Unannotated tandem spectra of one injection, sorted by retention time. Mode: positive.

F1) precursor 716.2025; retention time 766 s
m/z 81.0676; intensity 0.15,
m/z 99.0740; intensity 0.30,
m/z 117.0861; intensity 0.96,
m/z 157.1208; intensity 0.23,
m/z 159.1332; intensity 0.27,
m/z 166.1231; intensity 0.18,
m/z 175.1292; intensity 1.00,
m/z 208.1335; intensity 0.17,
m/z 226.9512; intensity 0.22,
m/z 233.1740; intensity 0.98,
m/z 244.1687; intensity 0.14,
m/z 251.1831; intensity 0.19,
m/z 273.1880; intensity 0.14,
m/z 291.2128; intensity 0.46,
m/z 302.2060; intensity 0.23,
m/z 331.2313; intensity 0.14,
m/z 337.1005; intensity 0.15,
m/z 349.2582; intensity 0.16,
m/z 389.2504; intensity 0.26,
m/z 402.2567; intensity 0.20,
m/z 407.2963; intensity 0.21,
m/z 409.2566; intensity 0.21,
m/z 447.2828; intensity 0.26,
m/z 457.3064; intensity 0.20,
m/z 469.3228; intensity 0.14,
m/z 489.3235; intensity 0.15,
m/z 491.3121; intensity 0.15,
m/z 496.3275; intensity 0.15,
m/z 505.3338; intensity 0.21,
m/z 518.3458; intensity 0.15,
m/z 549.3609; intensity 0.17,
m/z 563.3810; intensity 0.39,
m/z 577.3661; intensity 0.15,
m/z 607.4004; intensity 0.40,
m/z 621.4222; intensity 0.29,
m/z 679.4692; intensity 0.19

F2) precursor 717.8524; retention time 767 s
m/z 103.0735; intensity 0.16,
m/z 108.0825; intensity 0.30,
m/z 115.0725; intensity 0.52,
m/z 117.0868; intensity 1.00,
m/z 157.1176; intensity 0.44,
m/z 166.1213; intensity 0.17,
m/z 173.1133; intensity 0.18,
m/z 175.1302; intensity 0.98,
m/z 176.1285; intensity 0.16,
m/z 179.1125; intensity 0.19,
m/z 215.1622; intensity 0.23,
m/z 233.1737; intensity 0.82,
m/z 237.1586; intensity 0.51,
m/z 291.2145; intensity 0.39,
m/z 375.2366; intensity 0.36,
m/z 389.2532; intensity 0.33,
m/z 402.2563; intensity 0.41,
m/z 433.2798; intensity 0.33,
m/z 434.2790; intensity 0.22,
m/z 447.2968; intensity 0.41,
m/z 460.3014; intensity 0.28,
m/z 460.7986; intensity 0.18,
m/z 467.3086; intensity 0.33,
m/z 489.3194; intensity 0.36,
m/z 489.8285; intensity 0.21,
m/z 490.3179; intensity 0.15,
m/z 491.3229; intensity 0.18,
m/z 492.3231; intensity 0.18,
m/z 496.3344; intensity 0.16,
m/z 505.3288; intensity 0.34,
m/z 563.3773; intensity 0.19,
m/z 576.3863; intensity 0.23,
m/z 607.3945; intensity 0.19,
m/z 621.4222; intensity 0.39,
m/z 665.4361; intensity 0.36,
m/z 679.4583; intensity 0.37

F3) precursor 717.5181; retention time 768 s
m/z 115.0709; intensity 0.33,
m/z 117.0882; intensity 0.91,
m/z 137.0973; intensity 0.21,
m/z 157.1171; intensity 0.28,
m/z 159.1324; intensity 0.18,
m/z 175.1315; intensity 1.00,
m/z 176.1369; intensity 0.20,
m/z 186.1172; intensity 0.20,
m/z 206.1380; intensity 0.18,
m/z 233.1726; intensity 0.86,
m/z 244.1641; intensity 0.36,
m/z 273.1902; intensity 0.17,
m/z 291.2139; intensity 0.41,
m/z 337.1059; intensity 0.19,
m/z 389.2447; intensity 0.24,
m/z 402.2519; intensity 0.17,
m/z 429.2809; intensity 0.20,
m/z 433.2772; intensity 0.35,
m/z 440.3046; intensity 0.21,
m/z 447.2822; intensity 0.32,
m/z 489.3235; intensity 0.25,
m/z 489.8163; intensity 0.36,
m/z 491.3174; intensity 0.23,
m/z 505.3333; intensity 0.54,
m/z 506.3429; intensity 0.18,
m/z 518.3434; intensity 0.21,
m/z 525.3514; intensity 0.24,
m/z 547.3688; intensity 0.19,
m/z 549.3607; intensity 0.47,
m/z 554.3677; intensity 0.20,
m/z 563.3898; intensity 0.17,
m/z 603.3961; intensity 0.15,
m/z 607.4002; intensity 0.34,
m/z 621.4207; intensity 0.21,
m/z 665.4359; intensity 0.30,
m/z 666.4481; intensity 0.18

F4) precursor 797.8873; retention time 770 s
m/z 99.0741; intensity 0.23,
m/z 101.0920; intensity 0.14,
m/z 115.0722; intensity 0.24,
m/z 117.0869; intensity 0.57,
m/z 157.1181; intensity 0.31,
m/z 175.1294; intensity 1.00,
m/z 197.1042; intensity 0.12,
m/z 215.1603; intensity 0.39,
m/z 226.9465; intensity 0.12,
m/z 233.1719; intensity 0.55,
m/z 235.1569; intensity 0.13,
m/z 237.1617; intensity 0.13,
m/z 239.1452; intensity 0.12,
m/z 255.1565; intensity 0.18,
m/z 268.1685; intensity 0.13,
m/z 291.2197; intensity 0.42,
m/z 325.2115; intensity 0.17,
m/z 375.2254; intensity 0.13,
m/z 387.2757; intensity 0.12,
m/z 409.2678; intensity 0.14,
m/z 433.2806; intensity 0.13,
m/z 447.2906; intensity 0.14,
m/z 497.8221; intensity 0.15,
m/z 507.3258; intensity 0.17,
m/z 525.3545; intensity 0.12,
m/z 527.3409; intensity 0.19,
m/z 535.3474; intensity 0.12,
m/z 563.3792; intensity 0.16,
m/z 607.4073; intensity 0.13,
m/z 612.4153; intensity 0.13,
m/z 621.4214; intensity 0.14,
m/z 641.4423; intensity 0.12,
m/z 667.4526; intensity 0.12,
m/z 723.4720; intensity 0.14,
m/z 781.5320; intensity 0.23,
m/z 795.5543; intensity 0.29

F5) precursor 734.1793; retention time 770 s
m/z 99.0771; intensity 0.39,
m/z 117.0870; intensity 0.64,
m/z 133.0805; intensity 0.17,
m/z 157.1175; intensity 0.31,
m/z 173.1102; intensity 0.18,
m/z 175.1291; intensity 1.00,
m/z 176.1346; intensity 0.26,
m/z 185.1081; intensity 0.19,
m/z 186.1239; intensity 0.18,
m/z 206.1355; intensity 0.23,
m/z 208.1355; intensity 0.22,
m/z 216.9206; intensity 0.24,
m/z 226.9494; intensity 0.40,
m/z 233.1706; intensity 0.90,
m/z 273.1887; intensity 0.27,
m/z 361.2152; intensity 0.24,
m/z 371.2360; intensity 0.20,
m/z 389.2502; intensity 0.38,
m/z 395.2419; intensity 0.22,
m/z 395.7498; intensity 0.23,
m/z 419.2599; intensity 0.23,
m/z 424.2681; intensity 0.35,
m/z 438.2928; intensity 0.25,
m/z 453.2921; intensity 0.22,
m/z 477.3049; intensity 0.37,
m/z 505.3550; intensity 0.22,
m/z 511.3275; intensity 0.19,
m/z 535.3417; intensity 0.35,
m/z 540.8465; intensity 0.24,
m/z 563.3763; intensity 0.41,
m/z 621.4124; intensity 0.27,
m/z 651.4251; intensity 0.29,
m/z 679.4697; intensity 0.19,
m/z 709.4734; intensity 0.22,
m/z 714.4776; intensity 0.21,
m/z 723.4745; intensity 0.27

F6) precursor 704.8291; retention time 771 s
m/z 115.0724; intensity 0.04,
m/z 117.0847; intensity 0.12,
m/z 157.1026; intensity 0.04,
m/z 157.1193; intensity 0.05,
m/z 175.1297; intensity 0.15,
m/z 186.1181; intensity 0.05,
m/z 215.1438; intensity 0.06,
m/z 226.9504; intensity 0.14,
m/z 233.1721; intensity 0.17,
m/z 273.1839; intensity 0.04,
m/z 291.2122; intensity 0.08,
m/z 362.9205; intensity 0.07,
m/z 365.1341; intensity 1.00,
m/z 366.1365; intensity 0.10,
m/z 389.2479; intensity 0.11,
m/z 390.2502; intensity 0.04,
m/z 430.9138; intensity 0.05,
m/z 438.2846; intensity 0.04,
m/z 447.2935; intensity 0.10,
m/z 448.2910; intensity 0.03,
m/z 487.3214; intensity 0.04,
m/z 503.3225; intensity 0.03,
m/z 505.3298; intensity 0.09,
m/z 525.3494; intensity 0.03,
m/z 553.3674; intensity 0.04,
m/z 563.3847; intensity 0.06,
m/z 564.3782; intensity 0.03,
m/z 621.4267; intensity 0.03,
m/z 679.4659; intensity 0.09,
m/z 680.4659; intensity 0.06

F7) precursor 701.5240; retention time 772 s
m/z 99.0784; intensity 0.13,
m/z 115.0688; intensity 0.20,
m/z 117.0858; intensity 0.64,
m/z 157.1186; intensity 0.65,
m/z 159.1346; intensity 0.15,
m/z 173.1152; intensity 0.16,
m/z 175.1287; intensity 0.96,
m/z 186.1197; intensity 0.22,
m/z 197.1086; intensity 0.23,
m/z 215.1422; intensity 0.32,
m/z 226.9485; intensity 0.65,
m/z 233.1727; intensity 1.00,
m/z 243.1588; intensity 0.16,
m/z 244.1612; intensity 0.17,
m/z 251.1838; intensity 0.13,
m/z 291.2125; intensity 0.36,
m/z 302.2035; intensity 0.17,
m/z 313.1943; intensity 0.15,
m/z 331.2156; intensity 0.32,
m/z 362.9230; intensity 0.50,
m/z 371.2449; intensity 0.13,
m/z 389.2504; intensity 0.31,
m/z 430.9115; intensity 0.48,
m/z 438.2856; intensity 0.26,
m/z 438.7842; intensity 0.17,
m/z 447.2945; intensity 0.45,
m/z 448.2992; intensity 0.27,
m/z 467.3147; intensity 0.30,
m/z 500.3818; intensity 0.16,
m/z 505.3325; intensity 0.51,
m/z 525.3400; intensity 0.19,
m/z 563.3756; intensity 0.52,
m/z 564.3959; intensity 0.30,
m/z 621.4177; intensity 0.39,
m/z 679.4557; intensity 0.54,
m/z 680.4603; intensity 0.13

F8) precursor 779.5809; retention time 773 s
m/z 99.0760; intensity 0.30,
m/z 115.0697; intensity 0.19,
m/z 117.0884; intensity 0.39,
m/z 157.1206; intensity 0.49,
m/z 175.1291; intensity 0.94,
m/z 197.1104; intensity 0.17,
m/z 204.1512; intensity 0.16,
m/z 215.1585; intensity 0.16,
m/z 226.9475; intensity 0.38,
m/z 233.1723; intensity 1.00,
m/z 234.1757; intensity 0.25,
m/z 244.1621; intensity 0.16,
m/z 273.1854; intensity 0.44,
m/z 291.2148; intensity 0.30,
m/z 331.2224; intensity 0.18,
m/z 349.2570; intensity 0.21,
m/z 387.2344; intensity 0.14,
m/z 389.2493; intensity 0.23,
m/z 391.2293; intensity 0.14,
m/z 407.2995; intensity 0.22,
m/z 409.2657; intensity 0.19,
m/z 447.2895; intensity 0.30,
m/z 455.3152; intensity 0.16,
m/z 485.3434; intensity 0.15,
m/z 496.3221; intensity 0.19,
m/z 496.8318; intensity 0.18,
m/z 505.3325; intensity 0.35,
m/z 506.3394; intensity 0.17,
m/z 525.3555; intensity 0.17,
m/z 563.3708; intensity 0.54,
m/z 569.3657; intensity 0.15,
m/z 621.4091; intensity 0.39,
m/z 622.4221; intensity 0.14,
m/z 679.4650; intensity 0.36,
m/z 680.4585; intensity 0.17,
m/z 737.4942; intensity 0.16

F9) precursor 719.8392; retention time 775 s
m/z 99.0750; intensity 0.34,
m/z 117.0874; intensity 0.69,
m/z 157.1199; intensity 0.24,
m/z 175.1283; intensity 1.00,
m/z 179.1138; intensity 0.28,
m/z 186.1222; intensity 0.25,
m/z 197.1161; intensity 0.23,
m/z 215.1408; intensity 0.42,
m/z 233.1694; intensity 0.88,
m/z 237.1579; intensity 0.46,
m/z 273.1821; intensity 0.36,
m/z 291.2124; intensity 0.20,
m/z 295.2039; intensity 0.18,
m/z 351.2272; intensity 0.40,
m/z 373.2394; intensity 0.28,
m/z 373.7412; intensity 0.18,
m/z 402.2574; intensity 0.18,
m/z 433.2781; intensity 0.19,
m/z 438.2821; intensity 0.41,
m/z 447.2969; intensity 0.38,
m/z 448.2913; intensity 0.19,
m/z 460.2993; intensity 0.20,
m/z 489.3010; intensity 0.22,
m/z 491.3152; intensity 0.26,
m/z 505.3384; intensity 0.35,
m/z 518.3443; intensity 0.20,
m/z 525.8588; intensity 0.18,
m/z 548.3541; intensity 0.17,
m/z 549.3666; intensity 0.40,
m/z 561.3694; intensity 0.19,
m/z 563.3769; intensity 0.27,
m/z 607.3976; intensity 0.19,
m/z 621.4232; intensity 0.20,
m/z 622.4244; intensity 0.17,
m/z 665.4398; intensity 0.30,
m/z 679.4512; intensity 0.28

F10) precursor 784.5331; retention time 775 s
m/z 116.0739; intensity 0.23,
m/z 117.0860; intensity 1.00,
m/z 139.0664; intensity 0.23,
m/z 157.1188; intensity 0.96,
m/z 175.1285; intensity 0.55,
m/z 186.1193; intensity 0.21,
m/z 197.1109; intensity 0.27,
m/z 200.9487; intensity 0.24,
m/z 233.1695; intensity 0.90,
m/z 273.1826; intensity 0.44,
m/z 291.2130; intensity 0.43,
m/z 302.7069; intensity 0.23,
m/z 371.2324; intensity 0.24,
m/z 380.2445; intensity 0.30,
m/z 389.2432; intensity 0.28,
m/z 409.2784; intensity 0.39,
m/z 438.2890; intensity 0.32,
m/z 445.2356; intensity 0.29,
m/z 447.2979; intensity 0.31,
m/z 448.2971; intensity 0.27,
m/z 467.3366; intensity 0.29,
m/z 467.8072; intensity 0.25,
m/z 496.3194; intensity 0.24,
m/z 496.8299; intensity 0.50,
m/z 505.3291; intensity 0.39,
m/z 555.3552; intensity 0.24,
m/z 563.3726; intensity 0.24,
m/z 612.9188; intensity 0.24,
m/z 613.4041; intensity 0.23,
m/z 621.4173; intensity 0.52,
m/z 679.4514; intensity 0.45,
m/z 737.4917; intensity 0.38,
m/z 738.4921; intensity 0.24,
m/z 739.4932; intensity 0.22,
m/z 753.4867; intensity 0.24,
m/z 784.5316; intensity 0.81

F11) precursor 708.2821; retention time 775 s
m/z 175.1288; intensity 0.04,
m/z 226.9476; intensity 0.03,
m/z 233.1685; intensity 0.04,
m/z 337.1023; intensity 0.03,
m/z 365.1341; intensity 1.00,
m/z 366.1373; intensity 0.24,
m/z 389.2495; intensity 0.04,
m/z 706.1511; intensity 0.14,
m/z 706.4789; intensity 0.15

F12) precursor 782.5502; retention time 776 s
m/z 99.0751; intensity 0.22,
m/z 115.0719; intensity 0.49,
m/z 117.0873; intensity 0.74,
m/z 157.1193; intensity 1.00,
m/z 159.1340; intensity 0.17,
m/z 166.1249; intensity 0.14,
m/z 175.1309; intensity 0.69,
m/z 206.1342; intensity 0.26,
m/z 233.1716; intensity 0.85,
m/z 235.1555; intensity 0.15,
m/z 264.1833; intensity 0.16,
m/z 273.2049; intensity 0.17,
m/z 291.2177; intensity 0.18,
m/z 349.2534; intensity 0.26,
m/z 360.7519; intensity 0.13,
m/z 361.2186; intensity 0.21,
m/z 389.2494; intensity 0.47,
m/z 407.3009; intensity 0.13,
m/z 409.7615; intensity 0.15,
m/z 418.2898; intensity 0.15,
m/z 424.2730; intensity 0.16,
m/z 438.2898; intensity 0.22,
m/z 447.2960; intensity 0.33,
m/z 454.3043; intensity 0.13,
m/z 467.3153; intensity 0.23,
m/z 485.3446; intensity 0.13,
m/z 505.3249; intensity 0.42,
m/z 522.3657; intensity 0.14,
m/z 583.3959; intensity 0.13,
m/z 621.4234; intensity 0.18,
m/z 623.3935; intensity 0.13,
m/z 679.4609; intensity 0.16,
m/z 680.4641; intensity 0.16,
m/z 737.5027; intensity 0.23,
m/z 780.5906; intensity 0.14

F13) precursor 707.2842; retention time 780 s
m/z 117.0884; intensity 0.06,
m/z 175.1319; intensity 0.05,
m/z 226.9490; intensity 0.04,
m/z 233.1720; intensity 0.04,
m/z 342.2234; intensity 0.03,
m/z 365.1344; intensity 1.00,
m/z 366.1369; intensity 0.25,
m/z 380.2448; intensity 0.04,
m/z 389.2490; intensity 0.07,
m/z 409.2672; intensity 0.03,
m/z 438.2884; intensity 0.08,
m/z 438.7840; intensity 0.07,
m/z 447.2905; intensity 0.08,
m/z 448.2922; intensity 0.04,
m/z 467.3105; intensity 0.06,
m/z 496.3296; intensity 0.07,
m/z 505.3351; intensity 0.06,
m/z 506.3365; intensity 0.04,
m/z 525.3482; intensity 0.05,
m/z 525.8541; intensity 0.05,
m/z 554.3672; intensity 0.04,
m/z 563.3812; intensity 0.06,
m/z 621.4134; intensity 0.05,
m/z 679.4583; intensity 0.07,
m/z 680.4660; intensity 0.05

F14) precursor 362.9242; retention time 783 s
m/z 90.9125; intensity 0.06,
m/z 90.9680; intensity 0.05,
m/z 105.0303; intensity 1.00,
m/z 133.0970; intensity 0.06,
m/z 163.0701; intensity 0.31,
m/z 163.1031; intensity 0.08,
m/z 164.0733; intensity 0.06,
m/z 165.0784; intensity 0.05,
m/z 200.1409; intensity 0.06,
m/z 217.0748; intensity 0.05,
m/z 244.0731; intensity 0.04,
m/z 244.1059; intensity 0.04,
m/z 269.3022; intensity 0.04,
m/z 361.2119; intensity 0.04

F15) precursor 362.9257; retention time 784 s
m/z 77.0195; intensity 0.10,
m/z 77.0323; intensity 0.05,
m/z 90.9723; intensity 0.15,
m/z 104.0501; intensity 0.08,
m/z 105.0287; intensity 1.00,
m/z 105.0637; intensity 0.08,
m/z 106.0303; intensity 0.09,
m/z 158.9630; intensity 0.05,
m/z 163.0738; intensity 0.29,
m/z 163.1080; intensity 0.06,
m/z 164.0741; intensity 0.15,
m/z 274.9204; intensity 0.04,
m/z 316.0552; intensity 0.05

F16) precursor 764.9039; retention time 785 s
m/z 99.0752; intensity 0.25,
m/z 115.0724; intensity 0.27,
m/z 117.0875; intensity 0.88,
m/z 133.0807; intensity 0.14,
m/z 137.1016; intensity 0.24,
m/z 157.1183; intensity 0.21,
m/z 159.1356; intensity 0.30,
m/z 166.1254; intensity 0.15,
m/z 175.1281; intensity 1.00,
m/z 191.1277; intensity 0.19,
m/z 204.1517; intensity 0.16,
m/z 223.1496; intensity 0.18,
m/z 226.9506; intensity 0.25,
m/z 233.1750; intensity 0.79,
m/z 234.1703; intensity 0.15,
m/z 255.1532; intensity 0.16,
m/z 281.1715; intensity 0.17,
m/z 291.2141; intensity 0.17,
m/z 337.1050; intensity 0.28,
m/z 349.2603; intensity 0.23,
m/z 389.2515; intensity 0.29,
m/z 405.2546; intensity 0.23,
m/z 446.2868; intensity 0.26,
m/z 447.3064; intensity 0.28,
m/z 463.2801; intensity 0.17,
m/z 477.3010; intensity 0.14,
m/z 489.3073; intensity 0.20,
m/z 505.3344; intensity 0.24,
m/z 562.8743; intensity 0.16,
m/z 563.3793; intensity 0.22,
m/z 605.3924; intensity 0.14,
m/z 607.3991; intensity 0.17,
m/z 637.4125; intensity 0.16,
m/z 651.4324; intensity 0.23,
m/z 679.4556; intensity 0.27,
m/z 737.5009; intensity 0.16

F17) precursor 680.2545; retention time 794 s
m/z 337.1033; intensity 0.49,
m/z 338.1004; intensity 0.12,
m/z 365.1326; intensity 1.00,
m/z 366.1369; intensity 0.33,
m/z 367.1438; intensity 0.05,
m/z 643.4271; intensity 0.03

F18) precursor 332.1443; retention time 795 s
m/z 105.0289; intensity 0.69,
m/z 149.0159; intensity 0.03,
m/z 149.0555; intensity 1.00,
m/z 150.0593; intensity 0.12,
m/z 165.1041; intensity 0.03

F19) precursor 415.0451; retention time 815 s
m/z 94.9591; intensity 0.09,
m/z 105.0283; intensity 0.45,
m/z 106.0337; intensity 0.14,
m/z 141.9574; intensity 0.08,
m/z 149.0567; intensity 1.00,
m/z 150.0585; intensity 0.17,
m/z 176.9991; intensity 0.06,
m/z 179.1376; intensity 0.06,
m/z 182.9719; intensity 0.08,
m/z 200.9671; intensity 0.06,
m/z 204.9782; intensity 0.09,
m/z 208.8371; intensity 0.08,
m/z 208.9558; intensity 0.06,
m/z 212.9808; intensity 0.18,
m/z 215.0140; intensity 0.10,
m/z 220.8408; intensity 0.06,
m/z 220.9927; intensity 0.06,
m/z 227.0407; intensity 0.05,
m/z 230.9963; intensity 0.08,
m/z 233.0282; intensity 0.07,
m/z 239.0013; intensity 0.10,
m/z 262.8840; intensity 0.06,
m/z 265.0266; intensity 0.06,
m/z 266.1043; intensity 0.05,
m/z 267.8954; intensity 0.07,
m/z 274.8242; intensity 0.09,
m/z 283.0197; intensity 0.11,
m/z 296.9054; intensity 0.07,
m/z 314.2171; intensity 0.07,
m/z 340.8185; intensity 0.07,
m/z 358.8788; intensity 0.07,
m/z 359.8765; intensity 0.06,
m/z 370.8222; intensity 0.07,
m/z 371.0751; intensity 0.08,
m/z 393.0369; intensity 0.08,
m/z 399.0774; intensity 0.13

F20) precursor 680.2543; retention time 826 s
m/z 337.1028; intensity 0.61,
m/z 338.1047; intensity 0.07,
m/z 365.1348; intensity 1.00,
m/z 366.1383; intensity 0.23,
m/z 367.1396; intensity 0.03

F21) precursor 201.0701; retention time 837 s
m/z 81.9546; intensity 0.04,
m/z 84.9549; intensity 0.19,
m/z 89.9591; intensity 0.07,
m/z 91.0655; intensity 0.05,
m/z 97.0581; intensity 0.05,
m/z 97.0855; intensity 0.06,
m/z 101.9608; intensity 0.04,
m/z 103.0158; intensity 0.06,
m/z 105.0302; intensity 0.14,
m/z 113.9598; intensity 0.15,
m/z 115.9388; intensity 0.06,
m/z 115.9732; intensity 0.17,
m/z 118.9473; intensity 0.06,
m/z 120.0279; intensity 0.05,
m/z 120.9765; intensity 0.09,
m/z 129.9733; intensity 0.05,
m/z 131.9482; intensity 0.07,
m/z 131.9702; intensity 0.82,
m/z 132.8992; intensity 0.05,
m/z 132.9689; intensity 0.12,
m/z 133.0101; intensity 0.05,
m/z 133.9872; intensity 0.10,
m/z 144.9757; intensity 0.04,
m/z 145.9710; intensity 0.07,
m/z 147.9858; intensity 0.04,
m/z 148.9735; intensity 0.06,
m/z 149.9815; intensity 1.00,
m/z 150.9544; intensity 0.10,
m/z 150.9895; intensity 0.05,
m/z 151.9814; intensity 0.05,
m/z 159.9673; intensity 0.11,
m/z 164.9471; intensity 0.05,
m/z 165.9741; intensity 0.07,
m/z 166.9768; intensity 0.13,
m/z 167.9921; intensity 0.27,
m/z 173.0247; intensity 0.04

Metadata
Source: Mus musculus
MS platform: maXis
Preparation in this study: Feces extracted overnight in 70:30 methanol-water, homogenized; C18 HPLC or UPLC with water-acetonitrile 0.1% formic acid gradient; Bruker maXis qTOF, positive-ion data-dependent MS/MS.
Run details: strain: C57BL/6NHsd; material: feces
Title: Letrozole Treated Mice Fecal Metabolome
MassIVE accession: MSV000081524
